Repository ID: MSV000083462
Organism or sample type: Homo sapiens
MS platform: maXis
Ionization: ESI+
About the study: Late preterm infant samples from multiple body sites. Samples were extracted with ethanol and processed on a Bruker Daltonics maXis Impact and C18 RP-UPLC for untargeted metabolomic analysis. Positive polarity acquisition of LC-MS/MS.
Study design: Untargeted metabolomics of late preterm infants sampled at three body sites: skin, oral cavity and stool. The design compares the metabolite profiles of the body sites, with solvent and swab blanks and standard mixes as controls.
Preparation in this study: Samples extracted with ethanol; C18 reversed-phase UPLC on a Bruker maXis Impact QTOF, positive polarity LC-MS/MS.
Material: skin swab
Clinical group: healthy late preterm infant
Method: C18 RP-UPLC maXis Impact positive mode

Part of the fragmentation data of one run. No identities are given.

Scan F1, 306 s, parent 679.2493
247.088|2%, 337.060|3%, 337.104|56%, 338.110|11%, 349.195|3%, 351.216|6%, 353.230|5%, 365.059|3%, 365.136|100%, 366.141|24%, 367.142|5%, 367.183|5%, 369.194|4%, 383.172|2%, 385.190|7%, 387.212|2%, 403.205|2%

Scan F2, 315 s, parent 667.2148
163.112|2%, 169.103|3%, 227.142|12%, 228.147|4%, 287.162|3%, 335.178|4%, 335.220|13%, 337.105|85%, 337.201|4%, 338.108|20%, 339.109|2%, 347.182|3%, 351.183|4%, 351.216|3%, 353.100|100%, 353.204|5%, 354.103|23%, 355.102|4%, 365.133|2%, 369.169|2%, 429.193|4%, 489.212|5%, 549.232|11%, 550.242|3%, 609.250|27%, 610.251|7%, 622.028|6%, 665.382|4%

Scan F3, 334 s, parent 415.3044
149.061|6%, 189.109|4%, 233.078|4%, 412.277|6%, 413.287|11%, 415.302|100%

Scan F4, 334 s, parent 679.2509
243.099|3%, 335.189|3%, 335.219|3%, 337.105|57%, 338.106|10%, 351.206|3%, 363.210|3%, 365.137|100%, 366.140|22%, 367.147|4%, 367.208|3%, 369.196|3%, 385.189|10%, 386.191|2%, 677.338|2%, 677.390|2%, 677.442|3%

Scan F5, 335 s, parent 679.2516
227.126|3%, 243.096|2%, 263.084|2%, 335.219|4%, 337.106|57%, 338.107|12%, 351.175|2%, 351.213|6%, 363.185|3%, 365.137|100%, 365.194|3%, 366.140|27%, 367.147|5%, 369.197|3%, 383.177|3%, 385.188|10%, 387.207|4%, 677.400|5%

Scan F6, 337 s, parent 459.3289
119.086|3%, 149.060|3%, 215.020|3%, 247.093|3%, 457.260|6%, 457.311|11%, 459.329|100%

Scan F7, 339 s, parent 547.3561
105.043|2%, 125.096|3%, 149.063|5%, 175.119|3%, 189.114|4%, 227.134|3%, 233.079|21%, 245.136|2%, 261.111|3%, 275.207|2%, 293.209|3%, 307.093|3%, 307.155|2%, 335.220|4%, 337.105|100%, 337.237|3%, 338.110|17%, 359.240|3%, 369.196|3%, 371.240|3%, 387.244|6%, 431.269|2%, 491.329|3%, 494.000|3%, 530.351|3%, 544.332|3%, 545.354|22%

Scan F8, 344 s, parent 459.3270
109.101|3%, 121.102|3%, 145.103|4%, 149.059|5%, 249.151|3%, 261.107|4%, 273.153|4%, 457.252|6%, 457.311|29%, 459.330|100%

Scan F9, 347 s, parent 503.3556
141.096|3%, 149.058|11%, 261.109|7%, 285.062|3%, 303.163|4%, 317.171|9%, 387.211|4%, 417.162|7%, 501.235|3%, 501.337|26%, 503.353|100%

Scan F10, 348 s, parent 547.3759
149.063|4%, 215.031|3%, 233.081|21%, 234.082|3%, 261.111|7%, 335.218|7%, 337.105|98%, 337.230|5%, 338.112|24%, 429.262|3%, 431.277|3%, 449.256|3%, 545.270|4%, 545.361|34%, 547.374|100%

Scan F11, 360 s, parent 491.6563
105.034|31%, 106.038|2%, 149.061|54%, 150.064|6%, 179.003|4%, 197.013|6%, 215.024|10%, 267.055|6%, 273.078|3%, 285.065|8%, 334.097|100%, 335.100|14%, 336.094|2%, 345.065|4%, 371.081|13%, 372.085|3%, 389.092|9%, 475.107|29%, 476.111|8%

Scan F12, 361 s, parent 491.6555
105.034|30%, 106.038|2%, 149.060|53%, 150.064|6%, 179.002|3%, 197.013|6%, 215.024|10%, 267.055|6%, 273.078|3%, 285.066|9%, 334.097|100%, 335.100|13%, 336.094|2%, 345.065|3%, 371.082|12%, 372.084|3%, 389.092|9%, 475.107|28%, 476.111|8%

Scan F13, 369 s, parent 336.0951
77.038|2%, 95.050|4%, 105.034|100%, 106.038|11%, 149.061|94%, 150.064|19%, 151.066|5%, 160.992|10%, 179.002|25%, 197.013|51%, 198.018|4%, 215.024|72%, 216.026|6%, 233.033|5%, 241.039|2%, 267.056|9%, 285.066|10%

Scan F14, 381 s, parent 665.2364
335.220|2%, 337.106|73%, 337.238|2%, 338.109|14%, 351.121|100%, 352.125|20%, 353.124|3%, 371.211|3%

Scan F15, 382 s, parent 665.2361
337.106|70%, 338.109|12%, 351.121|100%, 352.125|22%, 353.130|3%, 367.180|2%, 371.211|6%

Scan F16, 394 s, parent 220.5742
56.969|5%, 77.040|6%, 95.050|13%, 105.036|62%, 150.985|26%, 151.987|6%, 160.991|12%, 168.996|22%, 179.004|34%, 197.015|50%, 212.985|7%, 215.024|100%, 216.021|10%

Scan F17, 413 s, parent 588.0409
73.031|11%, 80.056|15%, 85.104|14%, 87.047|9%, 89.062|44%, 102.070|28%, 121.067|61%, 124.083|34%, 133.089|100%, 144.079|15%, 146.099|14%, 147.083|14%, 149.097|12%, 165.095|29%, 166.094|16%, 177.117|51%, 242.289|35%, 243.292|22%, 247.210|52%, 248.213|17%, 291.238|30%, 363.186|10%, 407.211|39%, 408.219|12%, 451.238|42%, 452.240|10%, 495.262|26%, 585.405|18%

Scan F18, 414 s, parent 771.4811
89.062|4%, 102.071|1%, 121.067|2%, 124.084|3%, 131.072|1%, 133.089|12%, 144.080|3%, 146.096|2%, 147.082|1%, 155.100|1%, 165.093|2%, 166.092|2%, 175.100|1%, 177.116|7%, 188.106|2%, 221.144|2%, 247.210|7%, 291.236|6%, 292.241|2%, 407.211|2%, 427.110|2%, 451.237|3%, 495.265|2%, 768.465|7%, 768.971|8%, 769.475|4%, 769.979|1%, 771.473|100%

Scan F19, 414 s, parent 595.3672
80.056|7%, 85.104|8%, 89.061|28%, 102.070|12%, 121.068|32%, 124.083|20%, 133.088|63%, 144.081|21%, 146.096|7%, 147.084|8%, 149.099|8%, 163.080|7%, 165.093|13%, 166.093|18%, 177.115|35%, 188.109|7%, 221.140|14%, 247.210|35%, 291.238|15%, 363.182|12%, 407.209|20%, 408.218|6%, 451.235|22%, 495.265|20%, 539.287|10%, 592.356|8%, 593.352|100%, 593.685|99%

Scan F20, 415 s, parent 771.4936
87.047|2%, 89.063|5%, 102.071|1%, 121.069|3%, 124.085|3%, 133.090|14%, 144.081|4%, 146.099|2%, 147.083|2%, 155.104|1%, 165.097|3%, 166.096|3%, 177.118|7%, 188.111|2%, 221.145|2%, 247.213|9%, 248.217|2%, 291.241|7%, 292.244|2%, 407.216|2%, 427.119|2%, 451.243|3%, 495.272|2%, 768.472|8%, 768.978|8%, 769.487|5%, 769.984|2%, 771.483|100%

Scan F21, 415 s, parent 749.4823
89.063|35%, 102.071|13%, 121.069|23%, 124.084|20%, 131.075|10%, 133.091|100%, 144.082|28%, 146.098|14%, 147.085|13%, 155.104|13%, 165.096|13%, 166.096|22%, 177.118|50%, 188.109|10%, 210.124|9%, 221.145|16%, 247.214|61%, 248.217|13%, 291.241|45%, 292.244|10%, 407.217|16%, 451.243|15%, 495.271|11%, 707.314|11%, 746.460|51%, 746.968|48%, 747.470|32%, 747.974|13%

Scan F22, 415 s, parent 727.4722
87.047|10%, 89.063|37%, 102.071|21%, 121.069|24%, 124.084|27%, 133.090|100%, 144.083|24%, 146.099|12%, 147.085|16%, 155.105|15%, 165.097|19%, 166.097|20%, 177.118|54%, 188.109|12%, 210.125|13%, 221.146|13%, 247.214|71%, 248.218|10%, 291.241|50%, 292.246|10%, 365.147|9%, 407.216|16%, 451.245|23%, 495.272|10%, 724.446|70%, 724.949|65%, 725.453|32%, 725.954|12%

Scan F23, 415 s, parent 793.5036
89.063|5%, 102.072|1%, 121.068|2%, 124.085|2%, 133.090|11%, 134.092|1%, 144.082|4%, 146.099|1%, 147.086|2%, 149.100|1%, 155.105|1%, 165.097|2%, 166.097|3%, 177.118|5%, 188.110|2%, 210.122|2%, 221.146|2%, 247.214|6%, 248.217|2%, 291.242|5%, 292.244|1%, 407.215|2%, 451.241|2%, 495.270|2%, 790.488|7%, 790.997|8%, 791.502|5%, 793.496|100%

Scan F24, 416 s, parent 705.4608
133.091|4%, 163.082|3%, 177.119|2%, 247.215|3%, 291.242|2%, 365.149|100%, 366.153|20%, 702.437|3%, 702.939|3%

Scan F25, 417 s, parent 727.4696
85.105|1%, 89.063|4%, 102.072|1%, 121.069|2%, 124.085|2%, 133.091|10%, 144.082|3%, 146.100|2%, 147.087|2%, 155.105|1%, 165.098|2%, 166.097|3%, 175.104|1%, 177.119|5%, 188.110|2%, 210.126|1%, 221.147|2%, 247.215|6%, 248.219|1%, 291.243|5%, 407.219|2%, 451.246|2%, 495.274|2%, 724.451|8%, 724.955|7%, 725.460|4%, 725.964|1%, 727.460|100%

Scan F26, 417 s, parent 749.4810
89.063|4%, 102.072|2%, 121.069|2%, 124.085|2%, 133.091|10%, 144.083|4%, 146.100|1%, 147.086|2%, 149.102|1%, 155.105|1%, 165.098|2%, 166.097|3%, 177.119|5%, 188.111|2%, 210.126|1%, 221.147|2%, 247.216|7%, 248.218|1%, 291.243|7%, 292.248|1%, 407.219|2%, 451.248|3%, 495.273|2%, 746.462|7%, 746.971|6%, 747.469|4%, 747.976|2%, 749.474|100%

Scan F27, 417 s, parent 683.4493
89.064|39%, 102.072|16%, 121.070|30%, 124.086|19%, 133.092|100%, 144.082|27%, 146.101|11%, 147.086|16%, 155.106|11%, 165.098|20%, 166.098|19%, 177.119|53%, 188.111|11%, 221.147|15%, 247.215|70%, 248.219|13%, 291.243|53%, 337.118|12%, 338.121|12%, 341.278|33%, 365.149|36%, 366.153|33%, 407.217|20%, 451.247|24%, 495.273|18%, 680.423|93%, 680.926|73%, 681.429|36%

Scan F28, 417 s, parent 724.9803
89.064|44%, 102.072|14%, 121.070|21%, 124.087|17%, 133.091|100%, 144.082|28%, 146.098|10%, 147.087|18%, 155.104|9%, 165.097|12%, 166.096|22%, 175.104|8%, 177.119|55%, 188.111|11%, 221.149|13%, 247.215|53%, 248.219|8%, 291.242|45%, 292.245|8%, 363.190|9%, 365.148|21%, 407.218|15%, 423.215|13%, 451.246|19%, 452.249|8%, 495.274|16%, 721.496|13%, 722.499|11%

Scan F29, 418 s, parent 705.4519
89.063|3%, 121.070|3%, 124.086|2%, 133.091|8%, 144.083|3%, 146.101|1%, 147.087|2%, 155.105|1%, 165.098|2%, 166.098|2%, 175.105|1%, 177.119|4%, 188.110|1%, 221.147|1%, 247.216|5%, 248.219|1%, 291.243|4%, 292.247|1%, 337.217|1%, 365.149|18%, 366.152|3%, 407.220|2%, 451.248|2%, 495.273|2%, 702.438|6%, 702.940|6%, 703.446|3%, 705.447|100%

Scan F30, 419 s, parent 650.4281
85.105|14%, 89.063|44%, 121.070|30%, 133.091|75%, 144.082|42%, 147.086|18%, 165.098|15%, 166.097|21%, 177.120|52%, 221.149|14%, 247.216|62%, 248.219|18%, 291.242|50%, 292.247|12%, 337.116|100%, 338.121|15%, 353.192|11%, 363.192|24%, 407.220|45%, 408.230|11%, 451.248|44%, 452.248|11%, 495.277|34%, 539.304|12%, 625.376|11%, 647.396|26%, 647.897|13%, 648.401|11%

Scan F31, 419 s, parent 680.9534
89.064|23%, 102.073|11%, 121.069|19%, 124.086|12%, 133.092|57%, 144.083|18%, 147.089|10%, 149.102|7%, 155.106|8%, 165.098|11%, 166.098|14%, 177.120|28%, 188.110|7%, 221.148|7%, 247.215|39%, 248.218|7%, 291.243|32%, 292.246|6%, 337.118|39%, 338.122|6%, 341.280|10%, 365.150|100%, 366.154|20%, 407.217|15%, 451.248|17%, 495.275|12%, 677.468|15%, 678.475|10%

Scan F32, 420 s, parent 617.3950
89.063|3%, 102.071|1%, 121.069|3%, 124.086|2%, 133.091|6%, 144.082|2%, 147.087|1%, 165.098|2%, 166.097|1%, 177.119|3%, 247.216|5%, 291.243|3%, 319.236|2%, 393.985|2%, 407.219|1%, 413.988|1%, 415.991|1%, 451.248|2%, 456.004|2%, 476.013|2%, 478.006|3%, 495.274|1%, 540.024|8%, 558.037|3%, 614.381|11%, 614.885|6%, 615.384|4%, 617.390|100%

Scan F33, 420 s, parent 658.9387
87.047|10%, 89.063|40%, 102.072|14%, 121.069|34%, 124.087|16%, 133.091|96%, 144.082|29%, 146.100|14%, 147.086|14%, 149.102|14%, 165.097|18%, 166.097|20%, 177.119|54%, 188.111|17%, 209.123|8%, 210.123|10%, 221.146|14%, 247.216|65%, 248.219|15%, 289.199|8%, 291.242|46%, 292.248|10%, 363.190|9%, 365.149|100%, 366.152|14%, 407.220|19%, 451.245|23%, 495.275|19%

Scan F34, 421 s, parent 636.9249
87.047|15%, 89.063|66%, 102.072|20%, 121.069|53%, 124.085|18%, 133.091|100%, 144.081|24%, 146.100|14%, 147.085|18%, 149.102|18%, 155.107|11%, 165.097|24%, 166.097|27%, 177.120|54%, 221.148|19%, 247.215|73%, 291.244|45%, 337.118|97%, 337.218|28%, 338.120|34%, 341.276|13%, 353.216|15%, 371.225|24%, 407.218|33%, 451.246|28%, 495.271|19%, 633.442|67%, 634.443|45%

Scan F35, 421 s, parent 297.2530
67.057|5%, 79.057|4%, 81.073|21%, 91.059|4%, 93.073|10%, 95.089|34%, 97.069|5%, 107.090|8%, 109.105|18%, 113.064|6%, 119.090|5%, 121.104|6%, 123.122|6%, 127.114|6%, 133.106|4%, 135.121|16%, 137.138|5%, 147.120|4%, 149.138|5%, 153.134|5%, 155.149|24%, 156.154|4%, 169.129|100%, 169.166|3%, 170.133|12%, 181.163|4%, 251.247|4%, 279.240|7%

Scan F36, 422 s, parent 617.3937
89.063|3%, 102.071|1%, 121.069|3%, 124.086|2%, 133.091|6%, 144.083|2%, 147.086|1%, 166.097|2%, 177.118|3%, 247.215|5%, 291.243|2%, 319.236|18%, 320.239|4%, 393.983|2%, 407.220|2%, 413.995|2%, 415.985|2%, 451.247|2%, 456.003|2%, 476.010|3%, 478.005|4%, 540.023|12%, 558.034|4%, 614.380|9%, 614.720|1%, 614.882|7%, 615.386|4%, 617.389|100%

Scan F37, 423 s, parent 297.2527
67.058|7%, 81.073|21%, 83.089|8%, 93.073|17%, 95.089|44%, 107.090|12%, 109.106|36%, 113.065|7%, 121.106|18%, 123.122|9%, 127.118|9%, 133.106|7%, 135.122|19%, 141.132|7%, 149.137|10%, 153.133|6%, 155.149|27%, 169.129|79%, 169.166|36%, 170.133|7%, 170.169|6%, 181.167|6%, 183.145|100%, 183.181|6%, 184.147|10%, 251.247|21%, 252.249|5%, 279.243|8%

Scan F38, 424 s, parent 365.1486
195.130|5%, 243.109|6%, 275.161|11%, 365.147|100%

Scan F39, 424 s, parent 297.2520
67.058|4%, 79.058|4%, 81.073|16%, 83.089|5%, 91.059|3%, 93.074|10%, 95.089|22%, 97.070|4%, 97.104|3%, 107.089|8%, 109.105|18%, 113.064|3%, 119.090|3%, 121.105|10%, 123.121|3%, 127.080|4%, 135.122|13%, 137.139|3%, 141.132|4%, 153.133|21%, 169.128|13%, 169.164|30%, 183.144|100%, 184.148|10%, 233.234|3%, 251.245|17%, 252.248|4%, 279.240|4%

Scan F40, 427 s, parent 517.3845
89.063|1%, 121.070|1%, 133.090|2%, 144.082|1%, 147.086|1%, 165.098|1%, 177.120|1%, 247.213|1%, 275.119|1%, 407.213|1%, 515.335|2%, 515.375|2%, 517.385|100%

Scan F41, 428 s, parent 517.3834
85.104|1%, 89.061|1%, 102.072|1%, 121.071|1%, 133.089|2%, 177.117|1%, 247.212|1%, 451.244|1%, 514.811|1%, 515.337|3%, 515.381|2%, 517.384|100%

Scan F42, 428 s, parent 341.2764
105.037|67%, 106.040|4%, 163.036|3%, 163.080|61%, 164.084|3%, 227.110|2%, 251.085|3%, 277.104|2%, 339.115|2%, 339.217|5%, 339.729|2%, 341.278|100%

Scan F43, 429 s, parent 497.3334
85.103|1%, 87.048|1%, 89.062|4%, 121.071|1%, 133.091|8%, 144.084|1%, 147.088|1%, 166.095|1%, 177.120|2%, 207.060|1%, 241.225|8%, 242.229|2%, 251.087|2%, 289.171|1%, 407.213|1%, 419.240|1%, 472.317|1%, 494.322|18%, 494.826|11%, 495.300|4%, 495.330|6%, 497.333|100%

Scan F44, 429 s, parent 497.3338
89.063|6%, 102.071|1%, 105.038|1%, 121.069|1%, 124.083|1%, 133.090|7%, 144.082|1%, 177.119|3%, 196.090|1%, 207.062|1%, 241.224|5%, 251.089|2%, 331.179|1%, 350.215|1%, 353.210|1%, 419.233|1%, 472.311|1%, 494.326|13%, 494.825|12%, 495.326|7%, 495.827|2%, 497.334|100%

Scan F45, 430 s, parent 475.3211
133.091|3%, 472.309|10%, 472.813|8%, 473.358|100%, 475.319|38%

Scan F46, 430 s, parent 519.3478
89.063|2%, 133.088|4%, 177.118|4%, 516.338|10%, 516.838|8%, 517.385|96%, 519.346|100%

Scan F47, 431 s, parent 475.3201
89.063|2%, 133.090|4%, 251.088|3%, 472.311|17%, 472.812|13%, 473.357|100%, 475.319|66%

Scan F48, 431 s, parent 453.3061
89.063|8%, 124.085|1%, 131.076|1%, 133.091|7%, 134.093|2%, 177.115|4%, 207.062|3%, 218.103|3%, 233.076|2%, 240.122|2%, 241.223|3%, 251.084|3%, 271.140|1%, 275.117|2%, 277.106|3%, 289.177|1%, 321.136|2%, 359.190|1%, 371.221|3%, 428.287|4%, 428.784|2%, 429.284|1%, 450.298|41%, 450.796|29%, 451.298|10%, 451.799|2%, 453.305|100%

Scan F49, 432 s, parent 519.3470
89.062|2%, 133.090|4%, 177.119|2%, 516.337|12%, 516.840|11%, 517.384|84%, 519.347|100%

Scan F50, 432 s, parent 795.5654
133.090|1%, 793.551|2%, 795.565|100%

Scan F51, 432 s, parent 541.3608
89.062|3%, 124.084|1%, 133.089|5%, 134.092|1%, 144.082|2%, 166.096|1%, 177.118|4%, 188.109|1%, 241.220|1%, 251.087|1%, 277.225|1%, 333.200|1%, 340.225|1%, 371.242|1%, 419.238|1%, 538.348|12%, 538.853|7%, 539.355|4%, 539.664|1%, 539.857|1%, 541.359|100%
